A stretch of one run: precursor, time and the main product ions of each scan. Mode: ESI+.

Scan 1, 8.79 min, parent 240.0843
(100.8798, 2788), (105.0252, 3362), (110.8811, 410), (116.9990, 3442), (117.0850, 3936), (117.1023, 1721), (137.0753, 2622), (158.0824, 5327)
(163.0712, 3770), (164.1107, 3279), (172.0990, 7295), (186.2243, 3362), (196.0836, 3032), (240.0878, 10000)

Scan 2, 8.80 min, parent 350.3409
(95.0845, 1545), (109.1024, 3030), (119.1139, 1758), (128.1136, 1879), (128.9544, 1606), (161.1316, 2091), (170.1507, 1697), (181.1559, 1697)
(197.1988, 1484), (209.0879, 1606), (240.1080, 2091), (246.1032, 1576), (254.2508, 1576), (255.1234, 1818), (268.2608, 1515), (282.1353, 1545)
(321.3227, 2363), (350.3397, 10000)

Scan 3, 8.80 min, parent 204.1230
(101.0591, 1821), (108.1203, 1893), (117.9771, 1179), (123.0892, 2000), (133.9762, 1285), (147.0576, 643), (158.0742, 1536), (158.0808, 2500)
(159.1189, 1428), (162.9060, 1643), (163.1062, 2142), (164.0979, 1285), (172.1170, 1465), (204.1203, 10000)

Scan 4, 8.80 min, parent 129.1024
(84.0447, 1564), (87.0939, 3003), (111.0549, 2346), (129.1040, 10000)

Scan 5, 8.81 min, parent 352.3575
(101.0737, 2094), (139.1188, 2059), (142.0572, 1827), (149.0609, 2126), (151.1827, 1794), (156.1363, 1927), (158.1601, 2059), (158.9612, 1960)
(163.0836, 3787), (177.1723, 2059), (181.1963, 1893), (185.1653, 1860), (190.9013, 1927), (196.1730, 1794), (212.2055, 2791), (319.3233, 1927)
(335.3335, 2026), (352.3563, 10000)

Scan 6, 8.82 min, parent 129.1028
(117.9776, 3000), (129.1011, 10000)

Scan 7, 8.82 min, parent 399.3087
(105.0328, 1779), (117.0551, 2449), (126.9687, 1720), (132.1005, 1779), (172.0990, 1428), (189.1691, 1632), (202.0871, 2012), (205.1140, 1545)
(213.0540, 1575), (329.2008, 1516), (339.1151, 1516), (355.2024, 1428), (357.2775, 1749), (358.8727, 1691), (361.3099, 1428), (368.2704, 2041)
(397.2781, 1982), (399.3077, 10000)

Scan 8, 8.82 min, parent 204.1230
(90.9772, 10000), (107.0255, 7014), (122.0461, 9467), (136.1019, 9467), (139.9842, 5086), (159.0565, 7538), (162.1075, 7891), (164.1160, 8591)
(178.0971, 7191), (180.0099, 6838), (186.0700, 6314), (186.1026, 6838), (187.1183, 6138), (188.0714, 6314), (189.0925, 7538)

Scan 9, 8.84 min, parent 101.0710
(92.6345, 1131), (101.0715, 10000)

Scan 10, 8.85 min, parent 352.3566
(97.1017, 6248), (109.1066, 4284), (127.1142, 5000), (190.9944, 4910), (196.1811, 4284), (217.0833, 5445), (218.9180, 4284), (225.1958, 4106)
(240.0372, 4732), (251.1063, 4642), (271.0621, 4910), (277.2575, 4016), (280.1851, 5626), (292.2769, 5268), (293.2702, 5358), (313.3117, 6339)
(350.3414, 10000), (352.3586, 6784)

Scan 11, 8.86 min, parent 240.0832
(85.0996, 1473), (103.0539, 2257), (105.0341, 1975), (144.1020, 1787), (151.1113, 313), (158.0811, 3198), (159.0940, 2131), (172.0956, 10000)
(173.0988, 1724), (174.7980, 2351), (180.0761, 1191), (181.2171, 1693), (195.0796, 972), (199.0960, 1661), (203.1080, 1505), (225.0999, 1599)
(240.0820, 8682)

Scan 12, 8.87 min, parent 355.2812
(83.9644, 1842), (115.0863, 1766), (157.0763, 1954), (165.1436, 2180), (167.0757, 1992), (172.0984, 1954), (174.1258, 2256), (179.1409, 1842)
(223.1682, 2368), (252.9776, 2520), (254.1055, 2781), (303.2025, 1730), (315.9420, 1918), (333.9424, 1918), (338.3311, 1954), (339.3397, 1880)
(353.3520, 3044), (355.2828, 10000)

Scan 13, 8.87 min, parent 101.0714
(101.0701, 10000), (101.1054, 1823)

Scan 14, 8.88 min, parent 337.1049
(85.0995, 181), (99.0824, 145), (107.0868, 140), (149.1350, 191), (156.1606, 186), (172.0943, 135), (177.1611, 199), (200.8615, 153)
(209.2398, 135), (236.2169, 135), (269.8843, 137), (321.0156, 186), (321.3075, 184), (322.3028, 161), (323.7283, 189), (324.8366, 179)
(335.1903, 145), (337.1055, 10000)

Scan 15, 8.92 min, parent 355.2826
(111.1240, 1935), (150.9819, 1577), (156.9468, 1459), (174.0209, 1399), (177.1110, 1370), (213.0971, 1310), (256.1276, 1279), (269.2155, 1428)
(274.1606, 1220), (285.2963, 1220), (296.1748, 1370), (321.2725, 1517), (327.3160, 1637), (338.3407, 1310), (339.2937, 1459), (353.2856, 2084)
(353.3477, 2769), (355.2829, 10000)

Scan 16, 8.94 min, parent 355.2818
(125.1291, 1171), (136.0646, 1475), (165.0748, 1107), (192.1281, 1063), (217.0829, 1237), (227.2111, 1193), (266.2391, 1150), (272.0842, 1193)
(294.2651, 1128), (309.9003, 1063), (311.1861, 1193), (321.2549, 1171), (331.2943, 1193), (332.2990, 1952), (353.0862, 1063), (353.3083, 1085)
(353.3496, 1692), (355.2835, 10000)

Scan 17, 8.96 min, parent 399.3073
(90.9751, 1240), (151.1211, 1653), (167.0397, 1157), (191.1205, 1543), (227.0220, 1543), (229.1178, 1157), (231.0902, 1460), (238.1216, 1350)
(253.1231, 1295), (269.9041, 2260), (301.1392, 1185), (338.3530, 1653), (354.9878, 1322), (381.2976, 1322), (383.1984, 1322), (397.2939, 1240)
(397.3850, 1543), (399.3094, 10000)

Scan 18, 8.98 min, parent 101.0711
(93.9862, 2085), (101.0715, 10000)

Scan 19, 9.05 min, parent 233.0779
(87.0399, 2573), (90.9769, 2279), (123.0581, 2786), (126.8271, 3418), (150.0695, 3164), (158.0795, 2448), (159.1161, 2617), (164.0951, 1984)
(172.0966, 4727), (187.0715, 1857), (190.9020, 3882), (192.0864, 2025), (192.1085, 2109), (193.9122, 2152), (205.0877, 2659), (216.0704, 1561)
(231.1294, 2448), (233.0815, 10000)

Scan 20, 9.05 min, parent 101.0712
(88.9666, 4365), (101.0718, 10000)

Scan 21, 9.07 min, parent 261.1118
(82.8729, 7639), (102.0651, 8747), (107.9691, 8472), (125.0776, 7219), (137.0772, 7499), (137.1075, 7499), (138.1010, 7084), (173.1195, 7778)
(186.1180, 10000), (193.0022, 7778), (195.8326, 7219), (196.1109, 9581), (202.0635, 7219), (206.7937, 7359), (218.1472, 7499), (222.0614, 8053)
(231.7735, 7359), (259.1163, 7219)

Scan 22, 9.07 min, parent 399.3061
(133.0844, 1233), (148.0110, 983), (172.0956, 867), (210.9197, 828), (220.0955, 963), (233.0738, 1021), (239.2393, 1194), (251.1024, 848)
(256.1048, 963), (259.2260, 1233), (284.8224, 983), (314.1876, 1098), (317.1194, 1118), (352.2953, 1002), (395.2471, 1098), (397.2933, 1503)
(397.3845, 925), (399.3068, 10000)

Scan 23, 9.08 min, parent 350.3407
(94.0711, 2136), (95.0067, 2864), (115.9730, 2222), (148.9802, 2479), (151.0949, 2948), (151.1453, 2864), (156.1306, 2649), (174.8845, 2479)
(193.1900, 3034), (216.0790, 2094), (217.0796, 2094), (217.1412, 2307), (307.1476, 2136), (308.3299, 2393), (310.3476, 2094), (346.6570, 2351)
(348.7516, 2691), (350.3440, 10000)

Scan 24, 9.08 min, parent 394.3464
(95.9820, 1082), (112.1047, 1224), (158.9605, 1082), (180.0198, 1041), (224.1252, 1470), (235.2338, 1183), (254.1043, 1266), (265.1333, 1061)
(281.2068, 1021), (295.1825, 1183), (304.2611, 1183), (322.2687, 1041), (324.2794, 1327), (333.3535, 1409), (350.3314, 1183), (379.3816, 1163)
(392.3673, 1571), (394.3467, 10000)

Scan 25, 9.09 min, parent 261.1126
(90.9731, 701), (128.8728, 340), (139.0327, 734), (162.0563, 668), (162.0867, 383), (185.9826, 712), (186.1100, 493), (200.1353, 493)
(203.1306, 789), (205.0820, 307), (211.9578, 493), (225.1505, 657), (229.8496, 646), (237.9221, 537), (261.1136, 10000)

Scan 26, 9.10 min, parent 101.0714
(86.0412, 1604), (101.0711, 10000)

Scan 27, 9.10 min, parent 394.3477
(95.0843, 817), (97.1054, 1010), (133.0891, 914), (134.9996, 1378), (158.9607, 1186), (186.8893, 930), (191.0682, 897), (226.9501, 1010)
(256.0892, 978), (329.2357, 850), (329.2826, 769), (339.3337, 1010), (341.2445, 769), (376.3404, 737), (377.0736, 833), (379.3549, 769)
(392.2020, 1089), (394.3429, 10000)

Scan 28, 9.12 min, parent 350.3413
(140.1086, 1461), (141.1305, 1461), (156.1732, 1641), (161.0204, 1146), (176.0832, 1011), (207.1030, 989), (207.2146, 1304), (225.2104, 1259)
(240.0800, 1056), (256.1372, 1034), (275.2744, 1034), (284.8150, 1056), (304.2702, 966), (305.1653, 1034), (333.1981, 1236), (334.2950, 966)
(348.2053, 1034), (350.3394, 10000)

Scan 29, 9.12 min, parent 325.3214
(103.0883, 3250), (111.1156, 3884), (158.9640, 5923), (160.0934, 2739), (172.0933, 2866), (240.1509, 2612), (243.8903, 2803), (244.7636, 2930)
(265.1241, 3503), (266.1740, 2993), (267.1253, 2739), (279.1972, 3694), (284.3032, 4141), (285.2762, 2866), (301.0842, 3057), (309.2074, 2993)
(323.1818, 4268), (325.3230, 10000)

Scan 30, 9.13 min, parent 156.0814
(86.9158, 311), (96.0446, 1245), (97.0742, 1168), (113.1028, 1946), (156.0806, 10000)

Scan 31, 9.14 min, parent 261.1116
(139.0751, 553), (145.1638, 829), (175.1006, 503), (184.0924, 603), (185.8853, 427), (186.1130, 1118), (189.8612, 641), (202.1036, 414)
(217.0479, 867), (217.1212, 138), (218.1008, 854), (232.1222, 628), (245.1060, 678), (245.1277, 364), (261.1136, 10000)

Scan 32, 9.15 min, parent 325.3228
(81.0694, 4075), (109.0692, 2778), (158.9633, 3457), (172.0961, 2593), (175.9567, 3147), (188.0738, 4321), (200.1187, 5186), (217.1446, 2839)
(226.1992, 4260), (233.9007, 2900), (243.8811, 3704), (249.0844, 2654), (257.1374, 2839), (268.0783, 2900), (282.2854, 3210), (284.8164, 2900)
(303.2893, 3396), (325.3243, 10000)

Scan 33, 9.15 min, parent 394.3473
(128.1113, 1555), (150.0210, 1178), (159.0010, 1155), (172.0995, 1400), (184.8945, 1222), (212.1115, 1355), (221.1858, 1200), (226.9493, 1245)
(268.9645, 1511), (293.2053, 1289), (324.2623, 1155), (337.1021, 1289), (344.1637, 1355), (348.2997, 1489), (367.2059, 1245), (375.3447, 1289)
(392.3651, 2400), (394.3492, 10000)

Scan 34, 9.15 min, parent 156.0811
(97.0722, 509), (109.0962, 1317), (110.0827, 1467), (113.0881, 1497), (140.0780, 1737), (154.2017, 1348), (156.0800, 10000)

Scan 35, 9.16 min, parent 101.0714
(98.0090, 1666), (101.0723, 10000)

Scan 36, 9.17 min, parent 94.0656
(77.0358, 1473), (94.0659, 10000)

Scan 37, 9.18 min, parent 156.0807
(101.9771, 3005), (102.8826, 4043), (116.1083, 3389), (121.1077, 2021), (139.0776, 2076), (140.0123, 2788), (156.0820, 10000)

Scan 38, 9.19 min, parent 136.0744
(94.0675, 1793), (108.0479, 1655), (110.0619, 1483), (125.0847, 1345), (125.1002, 655), (136.0751, 10000)

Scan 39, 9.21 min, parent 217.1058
(80.9504, 1869), (90.9790, 1262), (109.0900, 1990), (148.9380, 1311), (157.9949, 777), (161.0207, 679), (172.1038, 1287), (175.1245, 1068)
(176.1204, 267), (177.1028, 1213), (177.1404, 1165), (177.2198, 413), (182.0240, 825), (187.1317, 1481), (189.1416, 1456), (201.1919, 1287)
(217.1053, 10000)

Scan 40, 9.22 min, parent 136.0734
(117.9602, 1356), (136.0739, 10000)

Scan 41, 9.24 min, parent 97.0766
(97.0460, 6226), (97.0773, 10000)

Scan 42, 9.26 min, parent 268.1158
(87.0456, 1119), (91.0604, 961), (98.9848, 927), (101.0607, 1818), (102.0593, 892), (126.0983, 717), (172.0981, 3740), (173.0989, 961)
(185.0728, 1031), (186.1156, 6924), (187.1205, 734), (188.1200, 1102), (197.1288, 717), (200.1298, 734), (238.2474, 979), (249.1470, 927)
(251.1091, 1154), (268.1187, 10000)

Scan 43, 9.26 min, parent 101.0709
(99.9512, 1613), (99.9830, 230), (101.0704, 10000), (101.1045, 1752)

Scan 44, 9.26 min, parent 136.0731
(120.0443, 2266), (136.0743, 10000)

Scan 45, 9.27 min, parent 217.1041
(80.9459, 1478), (82.9436, 1710), (90.9745, 3130), (109.0753, 1624), (115.0479, 1130), (147.0357, 1014), (148.9853, 1855), (159.0786, 1044)
(176.1059, 1392), (183.1117, 1276), (189.1030, 1913), (194.0147, 1276), (200.9575, 1276), (217.1042, 10000)

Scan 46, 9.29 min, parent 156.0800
(95.0571, 1832), (95.1172, 267), (109.0751, 1107), (112.8976, 191), (139.0396, 1527), (156.0802, 10000)

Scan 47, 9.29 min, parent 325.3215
(90.9786, 7251), (110.0720, 3813), (158.9642, 8252), (161.1261, 2500), (167.0729, 2563), (187.1719, 3062), (200.8558, 2688), (214.2039, 3750)
(265.1462, 3250), (265.1754, 2563), (267.1735, 3000), (271.1955, 2563), (285.2823, 4062), (308.1798, 2688), (309.2033, 3374), (309.2348, 2625)
(323.3042, 2625), (325.3232, 10000)

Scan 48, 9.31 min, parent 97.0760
(96.0579, 1880), (97.0748, 10000), (97.1170, 940)

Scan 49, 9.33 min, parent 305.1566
(111.1154, 1144), (158.9656, 1071), (164.1739, 1095), (177.0419, 1362), (184.8887, 632), (200.8643, 1046), (207.0912, 876), (224.2801, 122)
(236.9324, 925), (245.1179, 1241), (246.0807, 997), (249.1281, 1071), (251.1623, 1095), (289.2756, 1071), (294.9469, 827), (303.1193, 1192)
(303.1571, 949), (305.1562, 10000)

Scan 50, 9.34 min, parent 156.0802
(95.0591, 2240), (111.0567, 2458), (115.0840, 2458), (116.0758, 3115), (125.0243, 3005), (127.0488, 3059), (156.0798, 10000)

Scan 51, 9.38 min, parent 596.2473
(100.0388, 989), (172.1012, 886), (254.0994, 1122), (262.1318, 857), (283.1914, 1063), (318.1124, 989), (337.1038, 1654), (351.1664, 812)
(356.9725, 1122), (365.1339, 10000), (365.2016, 975), (366.1382, 2319), (366.1894, 827), (472.9171, 842), (587.9843, 901), (593.9000, 1049)
(593.9485, 916), (594.0357, 857)

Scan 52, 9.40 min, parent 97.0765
(96.0856, 1417), (97.0756, 10000)

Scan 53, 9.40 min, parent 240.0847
(105.0334, 2908), (127.1142, 2347), (132.9656, 1938), (158.0773, 2194), (159.0839, 2500), (172.0701, 2041), (172.0985, 10000), (177.1139, 3062)
(186.2190, 2856), (198.2333, 1632), (200.1020, 2551), (214.0998, 1582), (216.9954, 1938), (222.1540, 1938), (225.1570, 2551), (237.0770, 1632)
(238.1343, 2245), (240.0834, 3928)

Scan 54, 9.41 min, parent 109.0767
(101.9149, 1493), (109.0767, 10000)

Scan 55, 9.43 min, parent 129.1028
(85.0429, 1383), (86.0985, 2539), (111.0445, 1479), (129.1041, 10000)

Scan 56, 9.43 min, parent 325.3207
(90.9765, 5303), (120.9895, 1943), (136.0832, 1458), (157.0940, 1984), (158.9601, 5020), (169.0684, 1660), (182.9102, 2186), (241.2308, 2915)
(245.0159, 1377), (266.1030, 1903), (268.2641, 1538), (279.1411, 1458), (280.9011, 2106), (289.9397, 1498), (317.9743, 1458), (323.2073, 1821)
(323.3020, 2146), (325.3176, 10000)

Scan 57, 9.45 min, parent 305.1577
(80.9442, 815), (91.9239, 1284), (146.8551, 198), (163.1011, 914), (190.0969, 1136), (195.0965, 914), (202.2054, 272), (221.2569, 1407)
(262.1029, 963), (289.1411, 1136), (289.2865, 1482), (303.1267, 272), (303.1544, 790), (303.1786, 988), (305.1586, 10000)

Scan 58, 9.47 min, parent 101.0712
(101.0714, 10000), (101.0935, 4163), (101.1115, 2856)

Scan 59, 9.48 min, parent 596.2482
(80.9477, 1247), (81.0659, 1136), (149.0703, 1180), (158.9595, 1804), (172.0995, 1381), (223.0407, 1202), (226.9575, 1381), (227.0133, 1448)
(242.1393, 1270), (244.0985, 1337), (282.1405, 1492), (338.1106, 1359), (365.1348, 10000), (366.1384, 1313), (367.1945, 1247), (570.7355, 1604)
(593.9406, 1448), (594.4476, 1180)

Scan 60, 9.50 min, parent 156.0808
(97.0369, 1121), (97.0741, 1028), (99.0389, 1931), (113.0879, 1090), (156.0831, 10000)

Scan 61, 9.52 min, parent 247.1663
(87.0454, 2042), (101.0593, 2218), (124.0864, 10000), (125.0865, 2289), (125.9731, 986), (162.9077, 1620), (164.1153, 1338), (172.0914, 3804)
(178.1122, 2042), (185.1076, 1902), (187.1202, 1091), (188.0842, 1197), (188.1142, 1444), (189.1092, 1760), (190.1238, 1444), (229.1205, 1655)
(230.1539, 2500), (231.1594, 1655)

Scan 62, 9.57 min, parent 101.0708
(90.1575, 1769), (101.0712, 10000)

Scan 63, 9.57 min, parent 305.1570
(90.9711, 909), (139.0466, 1338), (165.0284, 1111), (167.0446, 1061), (200.1266, 1161), (201.0925, 1212), (208.1683, 1262), (220.2047, 1161)
(223.0906, 3232), (224.0925, 859), (238.0782, 1187), (249.1465, 808), (263.1976, 909), (264.1565, 1212), (270.0442, 1212), (303.1304, 1262)
(303.3093, 1768), (305.1558, 10000)

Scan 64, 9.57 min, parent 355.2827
(90.9768, 1428), (118.9725, 1876), (125.0888, 1597), (154.1273, 1904), (172.0982, 2045), (195.2181, 1261), (228.1405, 1428), (242.2253, 1400)
(251.7455, 1876), (257.1591, 1597), (287.0750, 1261), (296.2184, 1428), (337.0153, 1289), (352.2281, 1597), (353.2156, 1344), (353.2662, 1232)
(353.3546, 3696), (355.2812, 10000)

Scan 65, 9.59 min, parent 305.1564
(80.9440, 969), (138.9060, 1107), (148.9803, 771), (164.0746, 1047), (177.0341, 850), (187.1122, 1047), (203.1306, 889), (210.0170, 909)
(220.0750, 1324), (237.1192, 1186), (246.1463, 692), (260.1425, 830), (262.8303, 1008), (288.2284, 712), (289.1303, 751), (303.0949, 1028)
(303.1354, 1008), (305.1569, 10000)

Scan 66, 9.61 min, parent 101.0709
(101.0708, 10000), (101.1082, 4417)

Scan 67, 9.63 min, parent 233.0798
(80.9496, 947), (87.0436, 1798), (93.1020, 1545), (131.8354, 1514), (132.9633, 1641), (160.0886, 1072), (162.1276, 1199), (172.0999, 3879)
(173.1071, 1609), (185.0704, 1010), (185.8828, 1514), (187.1263, 1199), (189.1361, 1356), (190.1245, 1641), (191.1374, 1420), (216.1411, 1356)
(218.0981, 1230), (233.0775, 10000)

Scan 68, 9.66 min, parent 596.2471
(158.9643, 1083), (172.0934, 1160), (184.8837, 1236), (201.8945, 1141), (254.1026, 4011), (301.2327, 1368), (323.2571, 1122), (333.1657, 1103)
(337.1091, 1103), (350.2021, 1179), (365.1356, 10000), (365.1959, 1083), (366.1383, 2073), (482.7609, 1141), (536.4896, 1122), (593.4254, 1122)
(593.6191, 1122), (594.4520, 1273)

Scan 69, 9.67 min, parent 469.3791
(130.1560, 2681), (133.0365, 2783), (145.1063, 2783), (158.0848, 2527), (236.1074, 3557), (252.0680, 3042), (254.1049, 2991), (261.1092, 2732)
(284.8178, 3557), (287.1788, 5361), (299.1658, 2474), (353.4091, 2474), (365.1249, 2886), (367.3431, 3298), (455.2376, 2783), (467.3561, 2527)
(467.3890, 4382), (469.3833, 10000)

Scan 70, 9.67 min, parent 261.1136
(80.9459, 4411), (118.9618, 5443), (119.0551, 10000), (148.9706, 5586), (156.0786, 6032), (172.0973, 7353), (186.1165, 7501), (189.0947, 6621)
(189.1384, 7353), (191.1232, 4854), (205.1133, 6324), (215.1275, 7353), (216.1143, 6912), (217.1033, 5000), (218.1034, 7061), (221.1530, 7942)
(227.1568, 7353), (244.1417, 6621)

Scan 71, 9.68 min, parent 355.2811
(125.0667, 1598), (141.0514, 1295), (154.0978, 1570), (156.1084, 2067), (175.1346, 1543), (218.9204, 1570), (226.9499, 1240), (227.2227, 1212)
(270.2471, 1377), (272.1363, 1708), (299.0141, 2369), (311.1891, 1598), (311.3119, 1377), (312.1930, 1433), (313.2090, 1322), (353.3547, 3608)
(353.4273, 1598), (355.2793, 10000)

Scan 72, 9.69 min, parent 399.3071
(107.9692, 1780), (124.0858, 1494), (184.8888, 1921), (219.0999, 1921), (222.1268, 2029), (230.9783, 2349), (254.1109, 1815), (261.1056, 1886)
(262.9529, 1708), (265.0818, 1602), (281.1305, 2634), (283.1041, 1743), (302.9566, 2456), (329.0554, 1531), (333.9531, 1815), (359.2294, 1815)
(359.2709, 1851), (399.3077, 10000)

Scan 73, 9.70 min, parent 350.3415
(84.0811, 1400), (95.0864, 1096), (115.1141, 1055), (138.1365, 994), (151.0915, 1420), (151.1555, 1339), (170.1584, 1055), (171.1376, 1014)
(216.9748, 1075), (217.0773, 1035), (291.3142, 1379), (308.9525, 1582), (315.3066, 1116), (322.3231, 1298), (333.1367, 1035), (347.9214, 1116)
(348.0920, 1318), (350.3461, 10000)

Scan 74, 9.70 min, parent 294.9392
(90.9780, 6479), (130.0834, 2778), (133.9807, 2098), (158.9674, 9136), (173.1069, 2469), (182.8967, 2284), (183.0231, 2900), (183.1361, 3518)
(207.1088, 3889), (222.1864, 2900), (226.9503, 10000), (237.1105, 2654), (253.1297, 2964), (264.1281, 2593), (265.2797, 2222), (270.9965, 3086)
(293.1419, 3579), (293.2156, 3643)

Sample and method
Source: Homo sapiens
MS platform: maXis (Bruker Daltonics maXis series)
Preparation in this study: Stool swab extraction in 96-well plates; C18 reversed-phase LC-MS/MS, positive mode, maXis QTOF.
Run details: material: human stool
Data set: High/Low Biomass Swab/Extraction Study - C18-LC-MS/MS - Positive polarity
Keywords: HighBiomass, LowBiomass
Accession: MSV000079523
